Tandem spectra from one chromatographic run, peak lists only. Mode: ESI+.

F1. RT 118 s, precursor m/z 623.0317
269.924	36
289.932	53
331.943	80
351.949	67
373.954	40
393.963	177
413.972	118
415.966	109
455.983	134
457.979	49
475.990	154
477.986	294
478.983	36
540.004	856
541.006	77
558.015	277
559.018	35
623.032	999

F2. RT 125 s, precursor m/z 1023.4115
158.058	106
181.114	216
209.111	743
227.985	91
229.986	123
268.115	203
292.157	102
324.144	111
407.184	195
425.200	341
464.114	999
465.116	263
466.110	991
467.114	230
547.152	182
848.319	113
850.319	129
1005.397	398
1006.413	217
1007.396	419
1008.399	172
1009.393	99

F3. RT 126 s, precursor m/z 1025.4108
153.116	96
181.113	201
209.110	507
210.114	134
227.987	290
229.984	99
259.114	182
268.113	208
292.157	100
375.068	98
425.197	340
426.204	131
464.113	999
465.114	198
466.113	999
467.111	181
547.152	160
850.321	119
1005.402	279
1006.400	162
1007.404	236
1008.396	162

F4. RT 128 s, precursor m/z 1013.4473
120.054	67
184.032	196
187.106	73
215.099	117
243.098	452
259.117	77
268.114	125
326.136	126
407.187	124
425.196	257
426.193	66
454.148	999
455.148	144
456.142	503
457.148	76
537.185	84
644.013	84
838.364	193
839.368	64
995.443	360
996.441	194
997.445	122

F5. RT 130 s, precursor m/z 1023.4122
181.114	407
182.116	89
209.110	945
227.983	138
229.984	188
259.116	203
268.116	200
407.184	155
425.196	398
426.195	94
464.113	999
465.115	287
466.111	885
467.112	282
547.153	122
549.149	113
581.201	110
848.332	123
849.317	88
1005.395	393
1007.397	361
1008.411	171

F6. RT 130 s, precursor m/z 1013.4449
158.062	90
184.031	156
186.027	120
215.100	283
243.095	411
244.100	84
259.113	69
268.117	156
326.135	73
327.145	90
329.116	68
407.182	154
425.199	345
454.149	999
455.148	184
456.144	198
537.188	80
571.221	67
838.354	120
995.436	317
996.434	210
997.436	133

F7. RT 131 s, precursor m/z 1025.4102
153.116	116
158.061	124
181.113	312
209.112	606
210.114	85
227.987	163
229.984	179
259.115	164
268.114	310
407.188	196
425.197	489
426.197	135
464.114	999
465.116	263
466.111	966
467.116	212
547.152	92
549.151	151
1005.405	315
1006.396	124
1007.398	403
1008.397	160

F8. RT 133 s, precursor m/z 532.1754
114.065	102
142.061	117
179.062	129
184.030	172
227.986	687
229.983	578
275.091	145
288.091	124
331.138	170
345.135	193
352.044	445
354.042	292
354.139	144
373.065	153
392.115	106
449.143	132
487.157	294
488.159	137
509.173	159
522.672	103
523.163	173
532.175	999

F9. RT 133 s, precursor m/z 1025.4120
158.059	106
181.115	298
209.111	718
210.115	103
227.985	203
229.983	132
259.116	188
268.116	206
292.151	105
407.182	159
425.195	306
426.198	93
464.112	999
465.115	195
466.112	790
467.111	238
547.152	88
850.325	76
1005.400	263
1006.408	149
1007.401	302
1008.408	109

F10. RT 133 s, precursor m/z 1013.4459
120.055	109
158.068	65
184.034	161
187.102	73
215.101	266
243.097	483
244.100	59
259.115	85
268.118	201
407.185	100
425.195	339
426.200	60
454.148	999
455.148	234
456.144	320
457.150	102
537.189	123
838.355	102
977.420	57
995.436	296
996.446	153
997.426	172

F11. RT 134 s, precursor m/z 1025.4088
153.115	120
181.113	224
209.111	697
227.984	189
229.982	136
259.116	159
268.114	371
292.155	173
373.067	143
407.181	125
425.197	460
464.113	931
465.116	271
466.112	999
467.113	314
547.154	146
549.147	122
848.323	126
1005.406	333
1006.401	144
1007.400	314
1008.396	145

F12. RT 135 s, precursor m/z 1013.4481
120.055	70
158.061	68
184.035	159
187.105	102
215.100	195
243.097	453
244.101	66
259.113	143
268.115	211
326.136	78
407.186	98
425.199	287
426.203	64
454.147	999
455.148	226
456.143	307
537.191	146
538.196	91
838.355	118
995.435	242
996.448	192
997.431	153

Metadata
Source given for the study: Rivulariaceae
Acquired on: maXis
Method: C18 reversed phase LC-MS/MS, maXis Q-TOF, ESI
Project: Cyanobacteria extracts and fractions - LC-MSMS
